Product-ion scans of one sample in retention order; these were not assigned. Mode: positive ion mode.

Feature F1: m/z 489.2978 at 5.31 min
143.1101 81
149.0514 84
171.1348 106
206.1230 97
233.0717 84
261.1228 99
277.2043 76
331.1980 74
350.1814 82
366.2167 86
435.2729 87
445.3034 87
453.2794 79
471.2616 87
486.3213 421
487.2445 91
487.3340 505
489.2941 999

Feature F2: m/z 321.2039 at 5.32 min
119.0536 395
149.0603 955
155.1113 406
171.8952 187
185.1610 329
207.1015 406
259.0926 494
263.1651 176
265.2186 658
267.0573 802
279.2290 461
305.1500 417
319.3138 154
321.2005 999

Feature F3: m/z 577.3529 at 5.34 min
233.0880 95
261.1121 281
262.1079 112
310.2384 114
337.0122 89
337.1059 958
337.1809 80
338.0961 168
339.1053 87
359.2977 79
363.2084 78
365.1381 575
366.1423 198
367.1419 72
574.2937 78
574.3884 999
575.3895 642
577.3514 609

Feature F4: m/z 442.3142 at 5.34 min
97.0659 210
98.1045 226
127.0739 285
139.0788 226
160.9979 222
205.0968 163
211.0966 202
215.0312 159
233.0290 218
233.0798 999
234.0859 230
240.1344 159
302.1999 206
331.1886 171
345.1739 178
375.1357 178
425.2067 198
426.2635 167

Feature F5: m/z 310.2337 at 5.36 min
136.1227 210
157.0496 150
171.1092 283
177.1279 241
179.1121 154
199.9885 150
217.1022 115
219.0731 126
221.1507 224
229.0460 143
237.1553 189
243.0558 154
265.2260 154
273.1917 220
284.2846 255
291.1855 360
293.2066 185
310.2303 999

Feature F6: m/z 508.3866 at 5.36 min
99.0447 233
150.0950 213
200.1612 167
226.2064 258
261.1673 213
270.2340 236
289.1394 159
314.2515 576
314.2761 999
315.2282 162
327.2188 156
335.2165 162
337.1005 193
341.2138 219
358.2971 514
388.1761 187
402.3156 621
508.3878 681

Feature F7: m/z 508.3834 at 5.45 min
105.0307 52
118.0819 47
193.1422 50
226.2133 999
227.2160 89
228.2102 44
229.9979 49
230.1217 49
270.2482 45
282.0163 44
326.2123 153
364.3060 54
372.0877 56
372.2083 45
411.2268 60
475.1150 51
506.2713 47
508.3792 552

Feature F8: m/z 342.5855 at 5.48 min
105.0342 999
149.0620 327
160.9919 111
163.0329 142
163.0763 979
164.0760 180
212.9890 195
220.9823 79
231.0040 113
239.0024 368
240.0001 79
265.0019 90
266.0337 92
266.9941 90
281.0089 83
283.0221 505
284.0065 145
284.0243 169

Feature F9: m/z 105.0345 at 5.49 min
104.0721 56
105.0136 141
105.0345 999
105.0765 63

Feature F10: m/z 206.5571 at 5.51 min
105.0096 49
105.0352 999
137.0137 161
160.9959 102
178.1271 140
179.0028 215
197.0171 174
205.0406 125

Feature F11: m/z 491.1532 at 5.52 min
105.0366 233
149.0617 267
160.9928 148
171.1164 161
238.1455 185
245.1937 137
285.0638 156
285.1786 137
319.0507 166
329.1222 148
334.0928 999
371.0877 317
415.2443 151
429.2104 148
475.1149 378
475.3687 140
476.0947 148
489.2509 201

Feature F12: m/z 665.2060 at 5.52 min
163.0782 124
193.1059 104
233.1218 104
243.0977 110
281.1097 104
337.1037 999
338.1039 260
348.6570 116
351.2199 116
352.1683 106
353.0876 278
353.1949 182
363.1541 142
365.1503 112
401.1487 120
662.4685 124
663.3853 184
663.4446 214

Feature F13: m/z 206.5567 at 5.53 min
93.0049 279
105.0322 999
117.0508 415
160.9899 339
161.9903 328
168.9991 426
176.9770 191
178.9822 213
181.0590 349
195.0435 311
196.9659 268
197.0155 732
205.0061 235

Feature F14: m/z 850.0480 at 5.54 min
121.0635 158
175.9895 177
209.0487 163
245.9278 262
299.9174 170
337.1125 153
431.9447 219
445.2066 175
464.2326 160
469.9894 168
563.9699 153
675.9233 168
675.9880 243
694.0121 182
807.9199 245
807.9956 999
809.0112 292
847.4933 156

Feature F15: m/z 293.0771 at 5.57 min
111.0835 54
125.0928 54
133.1035 66
147.0703 59
149.0613 173
150.0652 44
195.1547 16
197.0090 41
213.0074 43
249.0374 46
261.8672 75
275.1310 56
277.2061 45
277.9816 43
291.1739 57
293.0773 999

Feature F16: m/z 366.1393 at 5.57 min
98.9864 580
99.0421 158
105.0291 355
149.0610 149
155.1445 425
238.1458 191
253.1144 129
266.1358 132
267.1129 124
270.1524 169
273.1515 166
279.1922 166
307.1357 163
307.2058 143
339.2154 129
345.2115 236
349.2464 211
366.1386 999

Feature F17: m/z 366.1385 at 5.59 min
98.9329 118
98.9852 318
127.1108 83
155.1293 120
187.0999 94
193.0266 97
199.1470 131
199.1783 90
200.1523 87
200.1717 99
211.1025 120
212.1311 87
221.1189 92
250.1402 132
295.0338 83
327.0344 81
347.2112 90
366.1408 999

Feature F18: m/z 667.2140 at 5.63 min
149.0567 87
233.0456 63
262.0959 67
292.0867 79
305.1785 66
327.2232 64
335.2119 70
337.0481 79
337.1005 999
338.1175 163
339.0321 62
347.0772 72
353.0784 70
402.0605 71
567.3222 72
606.3845 64
630.3725 70
665.3851 137

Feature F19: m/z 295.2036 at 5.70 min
98.9522 51
98.9848 999
116.9956 128
121.0881 60
137.1304 71
148.1174 50
163.1228 59
170.1035 56
179.0811 59
211.1088 95
252.9974 66
253.1489 105
259.1613 55
259.2038 61
273.0696 66
277.2159 77
293.1649 88
293.2043 160

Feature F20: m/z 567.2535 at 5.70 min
83.0487 63
117.0976 67
133.0780 119
177.1083 63
199.1071 74
199.1710 458
209.1294 74
226.2236 72
241.1859 63
251.1029 61
251.1235 68
283.1645 69
337.0405 158
337.1008 999
338.1038 184
533.2299 69
564.3489 86
565.3064 93

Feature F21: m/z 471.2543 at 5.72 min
137.0980 97
139.1184 100
155.1051 86
175.1498 97
198.1901 88
227.0534 93
233.0693 124
234.1359 107
255.1655 84
261.1109 305
277.2588 86
293.2104 111
322.2667 200
349.2151 94
431.2310 88
449.1861 101
469.3084 90
471.2582 999

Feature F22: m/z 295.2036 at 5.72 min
81.0683 150
98.9854 999
99.8898 59
118.8531 43
121.1004 145
183.0765 123
183.1464 161
192.1429 135
227.2056 126
237.1974 133
238.1423 83
256.2562 90
265.1967 192
271.1021 102
276.1554 97
279.2340 64
293.1220 88
293.2138 228

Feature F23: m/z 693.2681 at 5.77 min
171.1037 36
173.0980 31
183.1777 45
244.1069 40
351.1203 733
352.0574 41
352.1284 148
353.1180 39
365.1331 999
365.2705 37
366.1387 284
367.1461 75
377.1751 77
379.1858 43
379.2001 49
379.2370 57
397.2262 35
691.4672 159

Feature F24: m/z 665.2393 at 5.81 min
107.0897 78
149.0509 71
227.2061 78
279.0359 70
333.1215 71
333.2076 77
335.1868 76
337.0385 82
337.1055 999
338.1112 110
349.1468 85
351.1225 752
352.1215 175
353.0929 128
662.3829 73
662.4283 113
663.3857 91
663.4443 135

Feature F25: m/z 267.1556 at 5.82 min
95.0892 384
113.0566 271
137.1326 125
139.1538 181
182.1120 140
184.0617 122
210.1277 102
227.1321 117
231.2005 146
249.1518 213
251.2118 151
267.1544 999

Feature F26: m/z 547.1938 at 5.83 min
121.0677 65
227.1814 76
233.0556 74
233.0801 155
234.0851 70
261.1022 60
336.9790 68
337.1053 999
337.9610 55
338.0721 62
338.1110 309
357.1729 62
374.1923 59
401.1610 59
491.2531 74
545.2704 56
545.3239 103
545.3641 60

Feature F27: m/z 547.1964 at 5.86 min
125.0960 56
133.0875 114
146.1145 55
176.1451 48
179.1057 58
190.1196 46
202.9617 51
227.1899 68
233.0790 228
234.0809 105
245.1422 46
255.1127 97
261.1130 392
262.1227 66
337.1033 999
338.1086 384
545.2856 56
545.3491 107

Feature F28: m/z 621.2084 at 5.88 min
163.0709 61
217.0986 69
227.2009 131
228.1949 78
233.0676 63
246.9721 54
277.2127 58
279.0624 70
290.9203 73
307.1247 81
336.0285 55
337.1082 999
338.1000 205
341.1343 60
351.1893 59
618.3801 98
619.3340 104
619.3842 87

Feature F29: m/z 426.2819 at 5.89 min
123.1139 71
148.0569 90
165.0864 112
182.1174 75
195.1897 78
213.1200 142
220.1003 119
237.2083 85
245.0888 91
251.1622 97
257.1783 69
282.1378 113
287.2009 125
311.1099 137
317.1796 75
321.0430 81
406.2348 76
426.2831 999

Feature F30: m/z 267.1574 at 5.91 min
93.0693 78
155.1079 78
157.1104 96
183.1362 114
215.2471 34
225.1428 84
233.2196 116
248.2072 84
267.1536 999

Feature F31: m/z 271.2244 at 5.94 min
105.0372 565
110.1124 578
163.0690 802
217.1710 763
235.2089 999
253.1884 329
253.2516 789
254.2193 736
269.2173 434

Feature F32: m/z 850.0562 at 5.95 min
159.1164 145
248.9135 141
279.9881 143
283.1191 139
319.8921 160
365.1263 193
431.9560 187
434.0509 172
512.3265 139
675.9435 238
675.9882 286
807.8904 170
807.9769 929
809.0150 243
847.4510 151
847.5398 259
848.4900 166
850.0480 999

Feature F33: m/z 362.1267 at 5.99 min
105.0008 13
105.0341 168
106.0390 17
160.9959 39
163.0338 24
163.0753 999
164.0505 40
164.0744 121
165.0599 14
165.0886 21
179.0023 14
197.0144 26
197.1174 20
247.1364 15
314.0692 17
349.8716 14
359.2518 17
362.1230 49

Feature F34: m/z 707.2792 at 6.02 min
117.0885 39
156.0800 38
163.0782 48
227.0684 40
227.2015 39
284.0331 45
325.1045 45
337.0997 117
365.0594 56
365.1321 999
366.1334 234
368.1472 48
456.2686 43
458.2542 53
465.2140 45
487.2985 35
705.3926 73
705.4523 39

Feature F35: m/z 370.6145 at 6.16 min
99.0735 35
105.0343 801
106.0324 60
163.0750 999
164.0765 135
168.9742 44
212.9881 34
234.9551 33
234.9966 37
253.0196 59
277.0258 31
279.2202 37
298.0634 34
309.1038 32
311.0604 53
313.0491 31
318.0101 33
319.0006 34

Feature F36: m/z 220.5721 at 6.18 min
99.0828 144
105.0360 999
163.0181 82
163.0480 281
163.0717 928
164.0833 226
179.0031 119
197.9860 107
215.0177 366

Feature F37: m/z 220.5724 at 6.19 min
105.0358 745
106.0334 125
108.9619 131
150.9954 100
160.9676 115
163.0748 999
164.0335 137
164.0650 45
164.0715 74
178.9785 162
183.9709 100
196.9964 72
197.0196 100
209.0339 27
215.0161 59

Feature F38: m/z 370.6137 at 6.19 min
100.0886 44
105.0350 745
106.0361 76
113.1423 47
147.0729 44
163.0756 999
164.0810 156
191.0058 41
199.1296 41
252.9988 55
253.0142 52
279.2318 36
309.0585 41
311.0611 113
312.0479 38
317.0014 38
354.3351 45
357.0397 47

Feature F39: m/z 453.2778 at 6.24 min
85.1021 42
89.0566 81
93.0719 40
117.0909 68
133.0857 70
165.0864 70
177.1073 145
183.1799 49
218.0893 45
221.1391 42
227.2007 999
228.2011 128
233.0701 39
277.0940 56
296.1790 40
327.1809 40
409.1887 39
453.2728 174

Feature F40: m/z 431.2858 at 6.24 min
89.0602 101
109.0998 23
119.0873 19
131.0754 19
133.0873 148
175.0942 22
177.1117 131
183.1740 25
197.0784 20
227.1998 999
228.1974 98
229.1839 21
229.2059 27
265.1534 31
327.1919 22
428.7506 42
429.2390 21
429.2678 33

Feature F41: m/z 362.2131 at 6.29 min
121.9921 220
163.0729 245
179.0007 330
179.0693 230
180.0738 544
187.0006 215
189.0274 215
207.0514 295
209.0228 265
227.1471 255
227.2001 999
228.1943 290
233.0690 265
235.2051 250
254.2454 245
277.1071 310
321.1330 255
362.2088 335

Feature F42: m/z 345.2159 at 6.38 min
99.0809 45
102.0276 37
105.0322 254
106.0386 37
147.1162 30
162.9457 23
163.0066 25
163.0208 37
163.0770 999
164.0815 135
166.0877 27
174.0417 25
185.8398 26
233.0863 53
275.0574 23
279.2473 23
318.9558 22
345.2148 941

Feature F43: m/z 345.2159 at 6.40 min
105.0336 142
106.0303 17
123.0889 17
123.1210 23
149.0514 22
163.0186 15
163.0754 756
164.0482 51
164.0801 363
165.0808 19
166.0790 17
233.0907 19
293.0635 18
298.2223 20
317.1801 17
343.2383 18
343.2848 19
345.2150 999

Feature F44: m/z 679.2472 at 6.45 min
163.0710 25
177.0931 17
243.1109 13
337.0145 16
337.1024 579
338.1056 112
365.1334 999
366.1366 204
367.1383 28
367.1937 11
379.1439 14
676.4213 12
676.4628 13
677.3063 10
677.3546 14
677.4068 17
677.4449 30

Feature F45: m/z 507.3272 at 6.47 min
109.0992 19
161.1019 20
175.1411 15
177.1185 23
185.1320 17
199.1523 18
200.0883 16
226.1901 17
227.2026 136
243.0801 17
405.2229 18
407.1981 21
421.2187 22
485.0473 17
491.3683 17
493.3985 16
496.2969 16
507.3261 999

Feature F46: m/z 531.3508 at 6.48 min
107.0776 26
142.1250 31
163.0646 26
170.1486 26
177.1133 73
183.1771 26
209.1046 27
263.0131 29
267.1889 31
277.1752 27
282.2928 29
339.1922 32
373.2794 27
415.2899 34
437.2706 38
529.3342 28
529.3881 49
531.3486 999

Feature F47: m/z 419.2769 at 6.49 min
99.0453 17
112.0767 18
118.0900 18
120.9691 17
132.0285 22
163.0746 141
164.0776 22
193.1598 15
195.0552 16
207.0457 16
227.1700 15
227.2002 70
267.0779 15
293.1379 24
321.1557 13
325.1911 15
365.1697 32
419.2768 999

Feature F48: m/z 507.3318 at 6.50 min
89.0629 53
98.9738 48
184.0425 38
215.0199 43
226.2180 49
227.1963 190
228.2062 106
243.1191 39
298.2484 45
299.2285 63
320.2972 43
337.0848 49
369.1819 40
381.1756 47
397.2401 40
458.1581 42
504.3663 46
507.3271 999

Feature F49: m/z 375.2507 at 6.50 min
95.0676 68
149.0599 193
154.1693 20
226.2084 74
227.2004 53
237.0049 47
245.2292 25
249.1062 53
274.0824 45
275.0612 26
333.1790 50
353.1965 37
354.2084 41
356.1867 44
373.1211 18
375.2527 999

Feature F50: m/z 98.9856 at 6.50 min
98.9582 127
98.9844 999

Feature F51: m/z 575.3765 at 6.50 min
105.0354 66
133.0874 49
149.0625 94
163.0763 489
181.0202 51
193.0872 59
233.0778 66
261.1168 156
261.2264 47
262.1208 52
305.6756 44
337.0997 292
338.1188 100
339.2252 48
365.1318 851
366.1384 208
573.3595 51
575.3762 999

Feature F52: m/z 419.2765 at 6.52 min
85.0968 80
105.0370 110
163.0403 60
163.0782 288
165.1599 68
187.0079 52
188.2181 48
207.0487 49
227.1462 54
227.1922 302
271.0774 52
278.0401 62
293.0303 60
300.1576 67
327.1456 54
387.2512 52
417.2977 55
419.2723 999

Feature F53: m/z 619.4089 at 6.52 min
177.1216 48
187.0733 47
200.1540 44
211.0793 52
215.1267 53
228.9054 45
230.1412 53
233.0725 100
238.8147 42
247.2055 56
337.1043 42
375.2032 43
448.2963 41
456.0157 65
467.3247 47
575.3495 43
617.1707 66
619.4006 999

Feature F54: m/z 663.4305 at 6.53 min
133.0907 52
163.0756 161
261.1125 150
262.0964 59
319.1819 58
337.1027 228
338.1104 130
345.2131 48
349.1975 48
354.2592 49
365.1377 105
366.1375 84
437.2598 54
493.2760 52
602.2032 48
643.3613 51
661.3948 180
663.4299 999

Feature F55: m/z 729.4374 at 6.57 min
227.1039 187
227.2001 186
247.2064 89
269.1647 100
273.2036 103
302.0745 82
338.0809 137
365.1096 87
393.1595 83
397.2281 116
415.2254 130
415.2794 90
499.2787 87
675.2904 96
695.4771 92
727.4305 116
727.4694 157
729.4421 999

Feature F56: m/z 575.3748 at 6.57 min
149.0601 168
163.0754 634
193.0753 71
221.1110 122
233.0627 55
245.0998 55
261.1131 144
262.1082 118
337.1046 260
338.1196 88
341.0955 109
365.1359 458
366.1312 175
367.1329 51
375.1801 52
397.0858 47
572.4203 51
575.3780 999

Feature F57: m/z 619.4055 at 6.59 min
84.0358 49
116.9936 57
125.1005 71
166.0926 54
227.9434 50
233.0751 56
277.0926 52
291.2208 81
337.1123 75
351.9194 53
355.2302 73
371.0606 61
398.1972 51
455.9851 62
463.2226 52
581.2620 59
617.3432 60
619.4091 999

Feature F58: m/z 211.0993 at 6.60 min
105.0300 295
106.0368 95
149.0636 999
211.0957 114

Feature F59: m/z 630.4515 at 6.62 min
133.0882 38
233.0833 58
241.2102 147
242.2023 40
261.0912 44
261.1152 45
285.0769 41
337.0959 112
337.1645 43
338.0986 40
365.1325 59
366.1340 47
381.0515 38
547.3283 40
611.4355 92
628.3593 73
628.4759 88
630.4461 999

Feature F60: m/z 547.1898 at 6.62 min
89.0613 69
165.1311 62
209.0583 76
227.2088 86
233.0760 260
283.2562 69
306.1331 63
322.9517 79
333.1656 66
337.1018 999
338.1067 297
339.0496 63
341.2375 66
390.2267 77
509.2809 63
545.2797 92
545.3428 174
545.3684 165

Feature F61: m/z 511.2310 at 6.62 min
151.0915 349
172.0441 325
212.2168 273
221.1315 337
227.1643 267
227.1955 999
228.1614 424
228.2010 767
233.0762 471
233.1495 296
261.1178 354
301.1440 726
366.1472 302
367.2495 459
370.2912 395
392.1985 250
436.3101 302
509.3691 546

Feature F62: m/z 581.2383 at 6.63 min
105.0213 429
163.0783 482
194.0854 376
195.1015 476
210.1435 376
211.0526 388
241.1771 388
241.2079 406
261.1139 593
265.1410 447
267.1567 875
340.2544 358
361.1291 999
362.1287 729
459.1945 864
460.2059 535
563.3647 376
579.3392 682

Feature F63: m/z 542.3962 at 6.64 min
178.9862 99
181.1066 107
199.1009 79
227.1292 103
229.1140 81
233.1054 85
241.1641 86
241.2109 364
243.1310 80
252.1353 86
261.1264 99
355.2297 95
374.3036 85
439.2928 80
495.2466 82
539.3202 98
539.3638 85
542.4008 999

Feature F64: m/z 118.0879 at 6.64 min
99.0526 96
118.0859 999

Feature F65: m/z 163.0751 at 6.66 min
105.0338 400
163.0749 999

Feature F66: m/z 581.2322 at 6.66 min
149.0587 68
163.0713 82
227.1950 79
261.1069 87
267.1604 93
282.2773 166
283.2785 57
361.1046 119
361.1346 113
362.1320 160
363.6980 59
366.1157 57
459.1992 220
466.2282 58
543.3587 82
561.3618 89
579.3645 81
581.2369 999

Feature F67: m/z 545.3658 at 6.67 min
139.1159 86
195.1671 64
199.1675 70
227.1712 75
227.2014 64
233.0669 118
233.0806 110
308.9701 72
321.2319 74
337.1069 999
338.1037 250
355.1987 66
368.2283 67
468.3387 68
543.3211 82
543.3583 137
543.7701 67
545.3633 391

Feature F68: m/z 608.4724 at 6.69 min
88.0814 25
115.0800 26
117.0248 27
133.0846 47
173.1526 30
219.1015 26
255.2308 39
265.1528 24
267.1599 34
280.1947 31
282.2090 60
282.2765 999
283.2849 140
284.2771 43
337.1021 93
365.1439 26
370.2541 37
608.4734 474

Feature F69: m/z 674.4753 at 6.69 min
128.0544 121
149.0609 165
186.1382 129
191.0466 115
219.1128 157
227.1993 161
245.1401 123
255.2285 137
257.1034 123
337.1046 588
341.2581 131
350.2712 131
365.0395 113
365.1381 656
417.1603 192
592.4070 131
657.4098 117
674.4715 999

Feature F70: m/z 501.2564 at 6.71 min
215.0393 65
327.1298 26
343.1228 16
345.1427 16
371.0602 15
371.1230 29
372.1239 23
389.1291 21
399.1739 19
401.2078 46
427.1799 36
445.1914 119
446.1910 32
498.2810 20
498.3756 201
499.3315 45
499.3781 99
501.2555 999

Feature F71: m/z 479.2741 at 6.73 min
137.0002 32
191.0083 29
200.9939 24
219.0022 235
238.1638 35
275.0647 32
282.2781 999
283.2821 418
284.2816 59
293.0704 28
349.1422 57
350.1478 19
405.1989 56
423.2175 27
476.3951 230
477.3286 39
477.3994 242
479.2740 158

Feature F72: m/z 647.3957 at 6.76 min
127.0821 55
177.1038 54
184.1177 51
185.1117 57
227.1186 58
227.2028 60
228.1584 62
289.1590 48
325.1988 77
326.1917 63
337.1063 485
338.8644 50
445.2195 99
448.2140 63
644.3209 49
645.2269 54
645.4182 139
647.3972 999

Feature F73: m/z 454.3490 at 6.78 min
149.0564 37
162.9751 52
165.1410 41
170.0621 81
177.1167 41
180.9930 35
197.1158 41
198.9965 36
227.1893 60
282.2289 47
311.1394 39
332.8991 37
345.9085 34
374.2764 44
423.2584 52
437.3087 34
452.2610 51
454.3507 999

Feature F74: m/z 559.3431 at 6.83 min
95.0533 152
133.0710 122
157.0652 116
160.1219 112
195.0949 135
201.1085 135
215.1335 112
228.2012 160
231.1684 110
255.2309 194
277.0904 131
311.1448 186
337.1059 131
343.1806 131
355.2313 125
557.3415 344
557.3759 249
559.3408 999

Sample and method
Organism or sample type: Homo sapiens
MS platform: maXis
This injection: material: skin swab; treatment: decomposition of donor body outdoors; extract: 80% methanol; clinical group: deceased; method: reverse phase C18, positive ESI, maXis II
Study: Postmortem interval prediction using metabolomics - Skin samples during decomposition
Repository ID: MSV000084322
